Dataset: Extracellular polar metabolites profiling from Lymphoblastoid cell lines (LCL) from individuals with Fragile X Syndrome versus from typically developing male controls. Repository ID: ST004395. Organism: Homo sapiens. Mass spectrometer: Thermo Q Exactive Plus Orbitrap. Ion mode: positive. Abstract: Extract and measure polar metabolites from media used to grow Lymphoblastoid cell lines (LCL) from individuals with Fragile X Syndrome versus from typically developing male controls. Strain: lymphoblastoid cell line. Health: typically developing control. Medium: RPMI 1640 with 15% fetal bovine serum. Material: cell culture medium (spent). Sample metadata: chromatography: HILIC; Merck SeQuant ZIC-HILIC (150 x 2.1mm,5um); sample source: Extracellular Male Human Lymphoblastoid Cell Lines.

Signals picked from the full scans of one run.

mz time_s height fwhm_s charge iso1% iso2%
131.053 525 1.9e6 11 - - -
365.105 525 7.6e5 29 - - -
317.082 525 7.1e5 14 1 21 15
148.060 526 6.1e7 13 1 5 1
84.045 526 1.8e7 10 - - -
102.055 526 5.6e6 9 1 4 -
106.050 526 4.6e6 14 1 3 -
129.066 526 1.4e6 17 - - -
192.024 526 7.8e5 16 - - -
118.061 528 3.2e6 14 1 3 -
95.061 528 7.0e5 64 - - -
132.102 529 1.7e6 154 - - -
199.044 529 1.5e6 14 - - -
86.097 529 9.4e5 124 - - -
72.081 532 2.5e6 65 - - -
116.071 532 7.1e5 12 - - -
198.085 533 4.0e6 16 1 7 -
171.149 533 2.4e6 20 - - -
184.073 533 1.4e6 14 1 6 -
159.076 535 1.0e7 14 1 7 -
176.103 535 8.3e6 14 1 7 1
134.045 535 2.5e6 12 1 4 -
113.071 535 1.1e6 14 1 7 -
88.040 535 8.2e5 24 - - -
162.076 535 7.5e5 14 1 8 -
70.066 535 6.7e5 55 1 9 -
214.059 535 4.8e5 16 - - -
74.097 536 1.2e7 7 - - -
178.009 536 5.5e5 16 - - -
88.076 538 6.9e6 17 - - -
164.074 538 9.5e5 13 1 10 -
74.097 541 1.2e7 15 - - -
276.119 551 7.4e5 13 1 11 -
74.097 559 1.2e7 9 1 5 -
104.107 561 5.4e6 7 - - -
284.995 561 6.2e5 13 - - -
263.013 564 4.7e6 10 1 6 8
157.080 565 1.0e6 13 - - -
285.021 565 8.8e5 13 1 7 9
139.123 565 8.5e5 10 - - -
278.987 565 5.6e5 9 - - -
241.031 567 2.2e7 13 1 6 9
88.076 567 7.0e6 52 - - -
123.040 567 2.0e6 109 - - -
151.983 567 4.8e5 13 - - -
104.107 577 7.6e7 10 - - -
74.097 578 1.4e7 34 - - -
203.006 578 5.7e5 23 1 11 19
130.050 580 2.3e6 36 - - -
148.060 580 1.2e6 20 1 7 -
110.060 580 5.0e5 32 - - -
438.842 581 4.8e5 17 - - -
218.124 587 8.7e5 14 1 7 -
310.113 590 2.2e6 10 1 11 -
292.102 591 5.1e5 11 - - -
130.050 593 1.7e6 11 - - -
104.096 593 4.8e5 17 - - -
105.110 597 1.8e7 23 1 3 -
171.149 597 2.7e6 76 - - -
104.107 598 3.0e8 22 1 0 -
70.066 605 5.9e5 24 - - -
130.050 607 1.1e6 13 - - -
291.166 608 6.4e5 13 1 14 -
337.171 610 6.3e6 14 1 13 2
74.097 611 1.3e7 7 - - -
88.076 611 6.8e6 12 - - -
295.150 611 3.7e6 14 1 13 2
139.123 611 8.8e5 107 - - -
130.159 613 5.2e6 197 - - -
72.081 614 2.0e6 59 - - -
144.048 614 1.2e6 26 - - -
265.111 616 6.2e6 28 1 11 5
122.071 616 3.1e6 28 1 8 -
156.077 617 2.2e6 41 - - -
175.144 620 1.7e6 7 - - -
112.087 620 8.7e5 32 1 5 -
74.097 621 1.3e7 19 - - -
171.149 621 2.4e6 25 - - -
175.144 627 2.8e6 12 1 10 -
123.040 633 1.9e6 38 - - -
203.150 639 9.9e6 16 1 9 -
110.071 639 6.6e5 13 - - -
88.076 640 6.1e6 16 - - -
222.116 646 1.3e6 104 - - -
189.090 652 7.3e5 15 1 4 -
74.097 662 1.0e7 10 - - -
86.097 662 6.0e5 87 1 7 -
130.050 664 3.2e6 6 1 6 -
84.045 664 1.1e6 6 - - -
132.077 664 7.8e5 6 - - -
416.373 664 6.0e5 10 1 21 -
74.097 668 1.0e7 26 - - -
123.040 672 2.1e6 63 - - -
88.076 677 4.9e6 28 - - -
70.066 683 2.2e6 7 - - -
189.160 684 5.4e6 16 1 10 -
116.071 686 3.2e7 7 1 4 -
115.123 688 8.3e5 10 - - -
133.097 690 3.4e7 17 1 0 -
155.079 690 6.6e5 20 1 6 -
